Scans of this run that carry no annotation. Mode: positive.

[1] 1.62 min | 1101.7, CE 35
- + (<10%): 339.3	486.3	504.1	607.3	859.5	891.6	892.5	970.6	988.6	1043.4
- ++ (10-30%): 485.3	647.3	1083.6
- ++++ (>70%): 665.3

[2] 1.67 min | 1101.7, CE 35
- + (<10%): 339.1	391.4	486.3	598.3	891.4	892.4	970.5
- ++ (10-30%): 485.3	504.3	607.3	1043.4
- +++ (30-70%): 647.4	1083.7
- ++++ (>70%): 665.4

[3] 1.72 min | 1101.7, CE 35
- + (<10%): 339.2	486.2	504.3	607.1	632.2	891.4	892.4	970.7	988.5
- ++ (10-30%): 485.3	647.3	1043.5	1083.5
- ++++ (>70%): 665.3

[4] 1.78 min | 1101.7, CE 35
- + (<10%): 339.2	391.4	486.3	504.3	514.2	607.2	891.3	892.1	970.5
- ++ (10-30%): 485.4	647.3	1043.5	1083.6
- ++++ (>70%): 665.3

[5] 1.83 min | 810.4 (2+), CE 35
- + (<10%): 727.7	788.6	793.6	994.4	1065.4	1165.6	1221.6	1222.6
- ++ (10-30%): 665.9	722.6	787.9	1164.5
- +++ (30-70%): 680.0
- ++++ (>70%): 736.5

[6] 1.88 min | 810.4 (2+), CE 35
- + (<10%): 727.8	792.8	793.5	994.4
- ++ (10-30%): 666.0	722.6	788.1	1065.5	1164.5	1165.6	1221.5
- +++ (30-70%): 737.0
- ++++ (>70%): 680.0	736.4

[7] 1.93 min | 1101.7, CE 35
- + (<10%): 339.2	486.3	504.5	632.2	891.5	892.4	988.5	1073.5
- ++ (10-30%): 485.3	607.3	1043.5
- +++ (30-70%): 647.4	1083.6
- ++++ (>70%): 665.3

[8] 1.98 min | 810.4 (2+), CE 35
- + (<10%): 727.7	788.5	793.2	994.4	1065.5	1165.6	1221.5	1222.7
- ++ (10-30%): 666.1	722.6	787.8	1164.5
- +++ (30-70%): 680.0
- ++++ (>70%): 736.5

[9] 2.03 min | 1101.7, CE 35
- + (<10%): 486.3	504.2	514.3	857.5	891.5	892.4	970.5	988.4
- ++ (10-30%): 485.3	607.3	1043.5	1083.6
- +++ (30-70%): 647.3
- ++++ (>70%): 665.3

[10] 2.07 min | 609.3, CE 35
- + (<10%): 236.2	368.3	380.3	395.2	434.2	591.3	592.3
- ++ (10-30%): 195.1	365.2	396.5	436.2	577.3
- ++++ (>70%): 397.3	448.2

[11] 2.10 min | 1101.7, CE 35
- + (<10%): 339.3	486.1	504.3	632.3	745.2	891.5	892.3	1043.0
- ++ (10-30%): 485.3	607.2	647.3	1043.6	1083.6
- ++++ (>70%): 665.3

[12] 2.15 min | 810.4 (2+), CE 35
- + (<10%): 666.5	728.1	788.5	793.3	994.4	1065.4	1165.7	1221.6
- ++ (10-30%): 665.9	722.6	787.9	1164.5
- +++ (30-70%): 680.0
- ++++ (>70%): 736.5

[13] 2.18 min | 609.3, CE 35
- + (<10%): 224.2	236.2	365.2	368.2	395.2	396.4	434.3	591.3	592.2
- ++ (10-30%): 195.1	436.2	577.2
- ++++ (>70%): 397.3	448.2

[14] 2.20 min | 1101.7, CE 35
- + (<10%): 339.2	486.3	536.2	598.2	607.4	632.4	891.4	892.3	970.5
- ++ (10-30%): 485.3	647.3	1043.3
- +++ (30-70%): 1083.6
- ++++ (>70%): 665.3

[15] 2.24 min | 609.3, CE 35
- + (<10%): 224.0	236.2	348.3	368.3	592.3
- ++ (10-30%): 195.1	365.3	436.2	577.3
- ++++ (>70%): 397.2	448.2

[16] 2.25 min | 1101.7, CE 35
- + (<10%): 504.3	536.3	607.3	632.3	745.6	891.4	892.5	970.5
- ++ (10-30%): 485.3	486.3	1043.5	1083.6
- +++ (30-70%): 647.4
- ++++ (>70%): 665.2

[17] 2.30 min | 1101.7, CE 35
- + (<10%): 372.1	391.3	486.2	632.2	891.3	892.2	970.5	988.5
- ++ (10-30%): 485.4	607.3	647.4	1043.5
- +++ (30-70%): 1083.5
- ++++ (>70%): 665.4

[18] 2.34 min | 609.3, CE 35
- + (<10%): 174.1	224.2	236.1	368.2	395.3	396.5	434.2	592.3
- ++ (10-30%): 195.1	365.2	436.2	577.3
- ++++ (>70%): 397.3	448.2

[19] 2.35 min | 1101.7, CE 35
- + (<10%): 339.1	391.2	598.1	632.2	891.3	892.4	970.4
- ++ (10-30%): 485.3	486.3	607.3	647.2	1043.5	1083.6
- ++++ (>70%): 665.3

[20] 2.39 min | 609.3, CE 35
- + (<10%): 174.1	224.2	236.2	368.2	395.2	396.4	434.2	592.3
- ++ (10-30%): 195.2	365.2	436.3	577.3
- ++++ (>70%): 397.3	448.2

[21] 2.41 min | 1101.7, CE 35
- + (<10%): 339.3	484.8	486.3	514.2	607.3	632.4	891.4	892.5	970.5
- ++ (10-30%): 485.4	647.3	1043.4	1083.6
- ++++ (>70%): 665.3

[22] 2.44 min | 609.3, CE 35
- + (<10%): 174.1	236.2	368.3	395.3	396.4	413.3	434.3	592.3
- ++ (10-30%): 195.1	365.2	436.3	577.3
- ++++ (>70%): 397.3	448.2

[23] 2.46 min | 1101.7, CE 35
- + (<10%): 486.3	504.2	598.3	834.4	891.5	892.5	970.3	1083.2
- ++ (10-30%): 485.3	607.3	647.4	1043.5	1083.8
- ++++ (>70%): 665.3

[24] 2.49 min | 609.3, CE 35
- + (<10%): 174.1	236.1	348.2	368.1	396.6	592.4
- ++ (10-30%): 195.1	365.2	436.2	577.3
- ++++ (>70%): 397.3	448.2

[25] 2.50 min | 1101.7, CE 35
- + (<10%): 339.2	486.2	514.1	536.3	745.3	891.4	892.5	988.4
- ++ (10-30%): 485.3	607.3	1043.4	1083.6
- +++ (30-70%): 647.3
- ++++ (>70%): 665.3

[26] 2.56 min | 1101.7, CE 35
- + (<10%): 339.2	486.2	607.4	632.2	637.3	891.4	970.4	1073.5
- ++ (10-30%): 485.3	892.4	1043.5	1083.6
- +++ (30-70%): 647.4
- ++++ (>70%): 665.3

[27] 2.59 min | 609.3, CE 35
- + (<10%): 174.2	236.2	368.3	395.2	396.5	434.2	591.4	592.3
- ++ (10-30%): 195.0	365.2	436.1	577.2
- +++ (30-70%): 397.2
- ++++ (>70%): 448.2

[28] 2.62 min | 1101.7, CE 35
- + (<10%): 339.3	486.2	504.3	536.4	607.3	632.4	891.4	892.3	970.5
- ++ (10-30%): 485.3	647.3	1043.5	1083.6
- ++++ (>70%): 665.2

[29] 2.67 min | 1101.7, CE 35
- + (<10%): 339.2	486.3	504.3	607.3	873.8	891.3	892.3	970.6	988.6
- ++ (10-30%): 485.3	1043.4	1083.5
- +++ (30-70%): 647.4
- ++++ (>70%): 665.3

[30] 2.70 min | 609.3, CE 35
- + (<10%): 224.2	236.2	368.3	395.3	396.4	434.3	591.3	592.3
- ++ (10-30%): 195.1	365.2	436.2	577.3
- +++ (30-70%): 397.3
- ++++ (>70%): 448.2

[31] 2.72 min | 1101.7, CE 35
- + (<10%): 339.2	486.3	504.3	514.2	536.3	607.3	745.4	891.9	970.3
- ++ (10-30%): 485.3	647.4	1043.4	1083.7
- ++++ (>70%): 665.3

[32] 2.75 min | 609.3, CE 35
- + (<10%): 174.1	224.1	236.2	336.2	368.2	396.3	404.2	592.2
- ++ (10-30%): 195.1	365.2	436.2	577.3
- ++++ (>70%): 397.3	448.2

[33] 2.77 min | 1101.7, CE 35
- + (<10%): 339.2	391.4	486.4	504.3	607.4	632.4	892.4	988.5	1073.6
- ++ (10-30%): 485.2	1043.5	1083.6
- +++ (30-70%): 647.4
- ++++ (>70%): 665.3

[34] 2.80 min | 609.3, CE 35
- + (<10%): 224.2	236.2	348.2	368.3	404.3	434.1	591.2	592.3
- ++ (10-30%): 195.1	365.2	436.2	577.3
- ++++ (>70%): 397.2	448.2

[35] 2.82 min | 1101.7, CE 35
- + (<10%): 339.2	391.2	486.4	504.2	891.2	892.4	970.5	988.5
- ++ (10-30%): 485.2	607.4	647.4	1043.3
- +++ (30-70%): 1083.6
- ++++ (>70%): 665.3

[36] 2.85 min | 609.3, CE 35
- + (<10%): 236.2	368.2	434.2	591.2	592.3
- ++ (10-30%): 195.1	365.2	436.2	577.3
- ++++ (>70%): 397.2	448.2

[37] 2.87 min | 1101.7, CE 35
- + (<10%): 339.1	391.2	486.3	745.5	891.5	892.4	970.5	988.4
- ++ (10-30%): 485.4	607.3	647.4	1043.4
- +++ (30-70%): 1083.5
- ++++ (>70%): 665.4

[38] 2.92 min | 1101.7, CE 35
- + (<10%): 339.2	486.1	504.1	514.1	632.4	891.4	892.4	988.5
- ++ (10-30%): 485.3	607.4	1043.5
- +++ (30-70%): 647.3	1083.6
- ++++ (>70%): 665.4

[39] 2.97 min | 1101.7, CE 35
- + (<10%): 339.2	486.2	504.3	632.4	891.4	892.4	970.5	988.4
- ++ (10-30%): 485.3	607.3	647.4	1043.3	1083.6
- ++++ (>70%): 665.3

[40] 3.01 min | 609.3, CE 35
- + (<10%): 174.2	224.2	236.2	368.3	395.2	396.4	434.3	592.3
- ++ (10-30%): 195.1	365.2	436.2	577.3
- ++++ (>70%): 397.2	448.2

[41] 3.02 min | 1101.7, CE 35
- + (<10%): 339.2	486.2	514.3	607.3	859.4	891.5	892.2	970.7	988.4
- ++ (10-30%): 485.3	647.2	1043.5	1083.5
- ++++ (>70%): 665.3

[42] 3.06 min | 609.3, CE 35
- + (<10%): 174.1	236.1	336.3	368.2	395.2	434.2	591.2	592.3
- ++ (10-30%): 195.1	365.2	436.2	577.2
- ++++ (>70%): 397.2	448.2

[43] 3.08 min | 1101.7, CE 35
- + (<10%): 339.2	486.3	504.3	607.4	619.3	632.3	891.4	892.5	988.5
- ++ (10-30%): 485.4	647.4	1043.6	1083.6
- ++++ (>70%): 665.4

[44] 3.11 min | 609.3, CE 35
- + (<10%): 224.1	236.2	368.3	413.3	434.2	591.2	592.2
- ++ (10-30%): 195.1	365.3	436.3	577.3
- ++++ (>70%): 397.2	448.2

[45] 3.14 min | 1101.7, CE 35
- + (<10%): 339.3	486.3	504.3	514.3	607.3	637.5	892.5	970.6	988.7
- ++ (10-30%): 485.3	1043.4	1083.6
- +++ (30-70%): 647.3
- ++++ (>70%): 665.3

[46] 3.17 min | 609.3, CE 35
- + (<10%): 236.2	336.3	368.2	395.2	434.2	591.3	592.2
- ++ (10-30%): 195.1	365.3	436.2	577.3
- ++++ (>70%): 397.2	448.2

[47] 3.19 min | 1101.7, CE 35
- + (<10%): 339.3	357.3	486.3	504.4	607.3	730.3	891.5	892.4	970.3
- ++ (10-30%): 485.3	647.4	1043.5	1083.6
- ++++ (>70%): 665.4

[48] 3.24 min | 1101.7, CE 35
- + (<10%): 339.2	486.4	504.3	646.8	891.4	892.5	970.6	988.4
- ++ (10-30%): 485.3	607.2	647.4	1043.5	1083.5
- ++++ (>70%): 665.3

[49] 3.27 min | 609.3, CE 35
- + (<10%): 174.2	236.2	336.2	368.2	395.3	396.4	434.2	592.2
- ++ (10-30%): 195.1	365.3	436.2	577.3
- ++++ (>70%): 397.3	448.3

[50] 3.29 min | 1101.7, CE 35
- + (<10%): 339.3	391.3	891.3	892.4	970.5	988.5	1073.5
- ++ (10-30%): 485.2	486.4	607.4	647.2	1043.6
- +++ (30-70%): 1083.7
- ++++ (>70%): 665.4

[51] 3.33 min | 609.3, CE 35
- + (<10%): 174.2	224.2	236.2	368.2	396.4	434.3	591.3	592.2
- ++ (10-30%): 195.2	365.2	436.2	577.3
- ++++ (>70%): 397.3	448.2

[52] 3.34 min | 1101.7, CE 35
- + (<10%): 339.2	486.4	504.1	632.3	745.3	891.4	970.4	988.6
- ++ (10-30%): 485.3	607.4	647.4	1043.4
- +++ (30-70%): 1083.6
- ++++ (>70%): 665.3

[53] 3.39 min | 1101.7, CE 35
- + (<10%): 339.3	504.4	607.4	834.4	891.5	892.5	970.6	988.6
- ++ (10-30%): 485.4	486.3	647.3	1043.5	1083.6
- ++++ (>70%): 665.3

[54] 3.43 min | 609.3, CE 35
- + (<10%): 174.2	224.1	236.1	366.3	368.2	434.2	592.4
- ++ (10-30%): 195.1	365.3	436.2	577.3
- ++++ (>70%): 397.2	448.2

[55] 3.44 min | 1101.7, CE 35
- + (<10%): 339.3	372.3	391.2	486.4	514.3	607.2	891.5	892.5	988.5
- ++ (10-30%): 485.3	647.3	1043.4	1083.8
- ++++ (>70%): 665.3

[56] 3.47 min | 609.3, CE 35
- + (<10%): 174.1	224.1	236.2	348.3	434.2	592.3
- ++ (10-30%): 195.1	365.2	368.2	436.2	577.2
- ++++ (>70%): 397.2	448.2

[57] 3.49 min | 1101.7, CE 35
- + (<10%): 339.3	357.4	486.2	504.2	632.2	745.4	891.6	892.4
- ++ (10-30%): 485.3	607.3	647.4	1043.4	1083.7
- ++++ (>70%): 665.3

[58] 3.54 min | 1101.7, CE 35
- + (<10%): 339.3	391.1	486.2	504.3	607.4	859.2	892.5	988.5	1073.6
- ++ (10-30%): 485.4	647.4	1043.4	1083.5
- ++++ (>70%): 665.2

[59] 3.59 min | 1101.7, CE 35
- + (<10%): 339.3	486.3	504.2	607.3	632.4	891.7	892.4	970.4	988.5
- ++ (10-30%): 485.4	647.3	1043.4	1083.6
- ++++ (>70%): 665.3

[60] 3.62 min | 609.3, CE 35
- + (<10%): 236.2	336.3	368.2	396.3	434.1	591.3	592.3
- ++ (10-30%): 195.1	365.2	436.2	577.3
- ++++ (>70%): 397.3	448.2

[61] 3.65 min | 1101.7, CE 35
- + (<10%): 339.2	486.3	504.3	632.5	745.3	891.5	892.3	970.4
- ++ (10-30%): 485.3	607.3	1043.4	1083.5
- +++ (30-70%): 647.4
- ++++ (>70%): 665.3

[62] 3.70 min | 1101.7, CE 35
- + (<10%): 339.2	391.3	486.2	607.3	632.4	891.4	892.4	970.4	988.4
- ++ (10-30%): 485.3	647.3	1043.4	1083.6
- ++++ (>70%): 665.4

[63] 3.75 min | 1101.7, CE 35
- + (<10%): 339.1	486.2	504.3	514.1	632.3	834.4	891.5	892.4
- ++ (10-30%): 485.3	607.2	647.4	1043.3	1083.6
- ++++ (>70%): 665.2

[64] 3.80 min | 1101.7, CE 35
- + (<10%): 339.2	504.4	632.3	834.5	891.5	892.6	970.5
- ++ (10-30%): 485.3	486.3	607.4	647.3	1043.5
- +++ (30-70%): 1083.7
- ++++ (>70%): 665.3

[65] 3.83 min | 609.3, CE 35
- + (<10%): 236.2	368.1	380.3	434.2	592.2
- ++ (10-30%): 195.2	365.3	436.2	577.3
- ++++ (>70%): 397.2	448.2

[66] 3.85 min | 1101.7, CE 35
- + (<10%): 339.2	504.3	632.3	834.3	859.4	891.5	892.5	988.6
- ++ (10-30%): 485.3	607.4	1043.4
- +++ (30-70%): 647.3	1083.6
- ++++ (>70%): 665.4

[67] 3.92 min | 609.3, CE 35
- + (<10%): 224.3	236.2	336.1	365.3	368.1	396.4	413.3	434.3	592.3
- ++ (10-30%): 195.1	436.2	577.3
- ++++ (>70%): 397.3	448.2

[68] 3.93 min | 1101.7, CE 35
- + (<10%): 339.2	391.2	486.3	514.3	632.2	745.3	892.4	988.6
- ++ (10-30%): 485.3	607.3	1043.5
- +++ (30-70%): 647.3	1083.7
- ++++ (>70%): 665.3

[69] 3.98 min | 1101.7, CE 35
- + (<10%): 339.2	357.3	372.2	486.3	504.3	607.2	632.4	891.5	892.3	1043.5
- ++ (10-30%): 485.2	647.4	1083.6
- ++++ (>70%): 665.3

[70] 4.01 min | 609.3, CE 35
- + (<10%): 224.2	236.3	368.2	395.2	413.3	434.3	592.3
- ++ (10-30%): 195.1	365.2	436.2	577.2
- ++++ (>70%): 397.2	448.2

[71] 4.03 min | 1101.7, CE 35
- + (<10%): 339.3	391.2	486.3	504.4	607.3	632.2	892.3	970.6	988.4
- ++ (10-30%): 485.3	647.4	1043.4	1083.7
- ++++ (>70%): 665.3

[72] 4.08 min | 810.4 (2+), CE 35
- + (<10%): 666.5	727.7	793.2	994.5	1065.5	1165.6	1221.6
- ++ (10-30%): 665.9	680.4	722.6	788.0	1164.5
- +++ (30-70%): 679.8
- ++++ (>70%): 736.5

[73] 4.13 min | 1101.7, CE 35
- + (<10%): 372.1	486.2	536.2	619.4	745.4	834.5	891.5	892.4
- ++ (10-30%): 485.3	607.3	647.3	1043.4	1083.6
- ++++ (>70%): 665.3

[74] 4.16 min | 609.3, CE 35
- + (<10%): 174.1	224.2	236.2	368.3	434.3	591.3	592.3
- ++ (10-30%): 195.1	365.3	436.2	577.3
- ++++ (>70%): 397.2	448.2

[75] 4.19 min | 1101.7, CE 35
- + (<10%): 339.2	372.3	486.3	504.4	859.6	891.4	892.4	970.3
- ++ (10-30%): 485.3	607.4	647.3	1043.4	1083.7
- ++++ (>70%): 665.3

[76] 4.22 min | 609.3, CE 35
- + (<10%): 174.1	224.2	236.2	348.1	368.3	395.2	434.3	591.3
- ++ (10-30%): 195.1	365.2	436.2	577.3
- ++++ (>70%): 397.2	448.2

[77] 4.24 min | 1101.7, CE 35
- + (<10%): 339.2	486.2	504.0	598.2	646.8	664.7	970.5	1043.0
- ++ (10-30%): 485.2	607.3	1043.6	1083.7
- +++ (30-70%): 647.4
- ++++ (>70%): 665.4

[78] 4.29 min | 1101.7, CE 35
- + (<10%): 339.1	372.3	391.2	486.3	607.4	632.3	970.5	1073.4
- ++ (10-30%): 485.3	647.3	892.4	1043.3	1083.6
- ++++ (>70%): 665.3

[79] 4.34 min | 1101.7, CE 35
- + (<10%): 339.2	486.4	504.3	598.2	607.4	745.3	891.5	892.5	970.4
- ++ (10-30%): 485.4	647.2	1043.3
- +++ (30-70%): 1083.6
- ++++ (>70%): 665.3

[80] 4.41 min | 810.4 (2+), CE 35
- + (<10%): 727.8	793.3	994.4	1065.5	1066.5	1165.5	1221.5	1222.6
- ++ (10-30%): 666.0	722.6	788.0	1164.5
- +++ (30-70%): 680.0
- ++++ (>70%): 736.5

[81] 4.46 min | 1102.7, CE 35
- + (<10%): 372.2	537.2
- ++ (10-30%): 339.1	485.3	486.3	607.4	608.5	647.2	648.4	892.4
- +++ (30-70%): 665.2	1044.5	1084.7
- ++++ (>70%): 666.2

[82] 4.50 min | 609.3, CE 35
- + (<10%): 174.2	192.2	224.2	236.2	336.2	365.2	368.3	380.1	592.3
- ++ (10-30%): 195.1	436.2	577.3
- ++++ (>70%): 397.2	448.2

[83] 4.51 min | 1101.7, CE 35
- + (<10%): 339.1	486.3	504.3	607.3	632.2	891.1	892.1	988.4
- ++ (10-30%): 485.3	647.3	970.4	1043.4	1083.6
- ++++ (>70%): 665.3

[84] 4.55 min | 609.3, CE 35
- + (<10%): 174.1	236.1	368.2	395.2	434.2	591.3	592.2
- ++ (10-30%): 195.2	365.2	436.2	577.3
- ++++ (>70%): 397.2	448.2

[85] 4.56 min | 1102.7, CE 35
- + (<10%): 372.1	607.4	608.5	647.2	971.6
- ++ (10-30%): 485.4	486.3	892.5	893.4	1044.5
- +++ (30-70%): 648.4	665.3	1084.6
- ++++ (>70%): 666.4

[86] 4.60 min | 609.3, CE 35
- + (<10%): 174.2	236.2	368.2	396.2	434.2	591.4	592.3
- ++ (10-30%): 195.2	365.3	436.2	577.3
- +++ (30-70%): 397.2
- ++++ (>70%): 448.2

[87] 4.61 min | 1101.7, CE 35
- + (<10%): 391.4	486.2	504.3	598.3	607.3	632.4	891.4	892.3	988.3
- ++ (10-30%): 485.3	647.3	1043.4	1083.6
- ++++ (>70%): 665.3

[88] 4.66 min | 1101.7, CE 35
- + (<10%): 339.3	391.2	486.2	504.2	874.6	891.2	892.3	988.5
- ++ (10-30%): 485.3	607.4	1043.4	1083.6
- +++ (30-70%): 647.4
- ++++ (>70%): 665.3

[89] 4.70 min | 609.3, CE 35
- + (<10%): 224.2	236.2	368.2	395.2	434.3	591.3	592.3
- ++ (10-30%): 195.1	365.2	436.2	577.3
- ++++ (>70%): 397.2	448.2

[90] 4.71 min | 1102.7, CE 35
- + (<10%): 340.2	647.3	893.4	989.7
- ++ (10-30%): 485.3	607.2	608.2	746.5	1044.5
- +++ (30-70%): 486.3	648.3	665.3	1084.6
- ++++ (>70%): 666.3

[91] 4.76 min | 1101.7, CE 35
- + (<10%): 339.3	391.4	486.4	504.3	632.3	891.3	892.4	970.4
- ++ (10-30%): 485.3	607.3	1043.5	1083.7
- +++ (30-70%): 647.4
- ++++ (>70%): 665.3

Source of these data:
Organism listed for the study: Jatropha curcas
Instrument: LTQ-FT (Thermo Fisher Scientific)
This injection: tissue: leaf; organism: Jatropha curcas; isolate: KDRI2022_MSR1_SSP003
Study: Jatropha curcas leaf metabolite analysis
Repository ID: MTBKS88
